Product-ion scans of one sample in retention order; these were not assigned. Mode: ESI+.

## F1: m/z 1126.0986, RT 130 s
144.0811;4,146.0606;14,159.0924;4
188.0713;69,189.0760;6,205.0980;100
206.1013;15,227.0792;3,790.0032;3
922.0117;34,923.0076;7,924.0063;2

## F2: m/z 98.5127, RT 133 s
77.9992;35,79.0207;39,82.0613;18
87.0057;92,87.0734;23,87.0956;25
87.1159;18,88.0228;50,90.9481;15
95.0120;41,96.0090;100,97.0109;29

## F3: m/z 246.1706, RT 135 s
81.0727;5,85.0294;88,95.0871;6
125.9839;6,140.0036;5,152.0707;10
160.0217;5,160.0411;6,185.1013;6
187.0974;7,188.0694;18,212.9723;7
217.0746;9,246.1691;100

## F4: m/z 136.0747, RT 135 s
86.0122;9,90.9511;6,93.0740;6
95.0807;7,98.9746;5,101.0279;10
103.0407;2,109.0631;8,113.0471;11
119.0517;7,136.0771;100

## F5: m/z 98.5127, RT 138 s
77.9989;23,87.0037;100,95.0126;23
96.0146;27

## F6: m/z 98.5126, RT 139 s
77.9982;35,82.0084;5,87.0041;100
88.0224;11,96.0100;60,96.0349;5
97.0108;11

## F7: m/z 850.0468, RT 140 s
175.9893;8,227.1219;7,245.9349;6
520.0352;7,585.1723;6,586.6086;8
607.0505;7,675.9812;6,702.5646;6
720.0314;6,735.1887;7,807.9998;100
809.0091;27,850.0447;12

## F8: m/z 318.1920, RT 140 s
107.0513;11,115.0436;10,144.1041;11
157.0863;17,187.1139;18,211.1001;13
227.0182;11,236.1019;12,239.0299;12
292.9815;12,299.1297;11,316.1823;25
316.2106;28,318.1926;100

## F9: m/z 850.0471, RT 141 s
167.9343;15,223.9416;11,232.9246;10
299.9211;24,319.9342;11,359.9506;13
472.2042;11,543.9617;16,619.2474;10
675.9892;11,694.0236;19,808.0023;100
809.0073;45,850.0458;27

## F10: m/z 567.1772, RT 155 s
124.0084;24,166.0885;19,241.0656;20
248.0645;20,259.0774;100,260.0633;24
277.0870;84,287.0986;75,303.0473;20
344.1267;35,435.1211;31,523.1926;40
524.1819;21,567.1779;84

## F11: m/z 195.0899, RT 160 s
99.0038;7,110.0721;12,123.0411;8
130.9970;10,133.9770;11,138.0665;34
139.0721;7,151.0405;10,153.0911;8
157.0899;8,164.0463;8,180.0387;8
180.0800;9,195.0916;100

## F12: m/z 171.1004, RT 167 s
84.9588;9,88.9518;8,93.0728;8
113.0659;13,116.9341;12,125.9869;8
126.1025;9,130.0102;7,131.9332;27
138.9849;9,146.9935;6,147.0354;8
155.9732;8,171.1000;100

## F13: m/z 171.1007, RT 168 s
75.9912;14,90.9059;10,93.0746;19
115.0205;14,121.0882;11,127.9884;11
128.0233;27,129.9877;17,138.0241;11
148.0615;18,149.9444;16,151.0578;13
153.1129;13,171.1006;100

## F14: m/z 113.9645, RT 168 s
87.0441;8,90.9485;8,97.0646;13
100.9456;18,101.0300;9,113.9641;100

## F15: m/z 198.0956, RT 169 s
77.0053;6,96.9943;6,120.0833;13
136.0781;5,137.0565;5,139.0713;5
142.9944;6,150.0901;45,156.1367;5
158.9706;12,165.0580;8,168.1070;8
189.0428;5,198.0964;100

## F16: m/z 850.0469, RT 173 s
138.0567;11,166.0239;13,227.9275;17
248.9376;12,295.0717;13,320.9619;13
339.9325;15,539.8179;11,669.3583;11
675.9813;17,724.9935;12,808.0009;100
809.0082;55,847.5493;11

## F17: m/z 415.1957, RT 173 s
86.0982;67,132.0757;17,132.1022;82
140.0720;24,155.1173;17,158.0804;21
219.1350;100,222.1392;17,270.1764;18
343.0427;18,345.0965;19,361.1228;25
373.9491;18,406.2049;22

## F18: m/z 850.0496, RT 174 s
155.9864;11,227.9274;17,231.1195;9
241.0866;10,248.9168;14,318.9395;12
594.9451;9,603.2375;10,629.8324;16
675.9736;10,676.1959;11,758.9351;8
808.0034;100,809.0009;20

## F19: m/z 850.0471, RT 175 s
80.9477;12,211.0950;8,221.9496;11
236.9608;8,245.9359;9,279.0973;9
297.8775;8,301.0759;13,522.8664;8
647.6027;11,783.1618;8,807.9967;100
808.9913;9,850.0512;12

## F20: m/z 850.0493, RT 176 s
138.0502;11,175.9881;14,191.0047;14
220.1061;12,228.9084;12,238.9622;13
255.1283;11,366.0656;17,451.9590;14
545.9719;14,807.9930;100,809.0056;13
810.0020;11,850.0544;13

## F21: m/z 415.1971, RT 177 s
86.0970;88,110.0704;54,132.1019;100
159.0948;19,201.1307;28,202.0761;17
213.1021;17,219.1331;48,220.1415;21
262.0930;18,301.0727;21,324.1473;27
406.1873;32,406.7096;36

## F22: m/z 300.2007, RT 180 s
102.0910;81,103.0668;16,127.0799;16
141.0936;19,159.0563;18,184.9377;17
193.1384;100,202.1073;54,206.1468;19
216.1265;40,259.0509;18,271.0591;20
298.1987;25,300.1964;83

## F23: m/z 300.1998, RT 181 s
183.0649;12,193.1422;100,196.0396;15
202.1112;21,210.8569;14,221.0484;14
221.0925;13,224.0204;12,234.1802;14
248.1127;13,253.1384;16,255.9683;12
285.1968;12,300.1960;82

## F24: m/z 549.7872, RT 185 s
141.0703;14,146.1173;15,247.0952;19
343.1767;15,353.1414;17,393.9778;15
453.0159;21,458.4735;15,471.2179;16
498.5063;18,507.4953;23,536.9724;23
545.0291;20,549.7841;100

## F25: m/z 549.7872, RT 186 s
115.9597;26,169.0747;23,194.9062;17
244.1132;17,285.1371;18,296.1483;30
306.1218;28,377.0891;19,481.2672;16
519.4942;24,526.9937;33,537.0082;23
541.7908;18,549.7921;100

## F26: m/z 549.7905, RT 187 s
110.0726;31,156.1178;12,234.0393;12
271.1729;16,394.1362;13,401.9160;12
410.1704;18,424.1753;14,484.2380;11
493.5938;11,522.4877;12,527.0004;12
547.2966;16,549.7916;100

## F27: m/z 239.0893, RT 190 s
90.9426;13,109.0670;13,127.0030;10
165.0756;15,167.0328;13,181.0839;14
185.0210;13,197.9847;12,207.1404;16
208.1557;12,215.0212;11,216.0879;14
217.8923;12,239.0891;100

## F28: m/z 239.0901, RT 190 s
98.0934;8,134.9417;7,155.9764;9
165.0957;12,176.9884;9,178.1195;17
181.0132;10,194.1098;10,219.0608;12
219.9857;11,223.0907;7,230.0620;10
237.1081;9,239.0901;100

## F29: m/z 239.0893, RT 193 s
113.0605;8,113.9638;9,120.0824;30
124.0719;7,157.9814;14,185.1328;8
192.1008;17,193.1056;9,199.9979;10
203.1805;9,213.0321;8,229.1594;9
234.0420;12,239.0897;100

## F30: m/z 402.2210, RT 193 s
86.0983;84,110.0699;20,132.0787;20
159.0898;24,175.1176;39,211.1286;26
222.0887;29,271.1801;27,288.2066;100
323.0929;19,335.1771;22,339.1556;19
378.1358;24,397.7213;42

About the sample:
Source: Homo sapiens
Mass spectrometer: maXis 4G
Preparation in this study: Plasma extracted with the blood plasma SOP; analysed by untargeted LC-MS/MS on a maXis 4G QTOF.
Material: blood plasma
Clinical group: healthy
Data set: Nobel twin study blood plasma
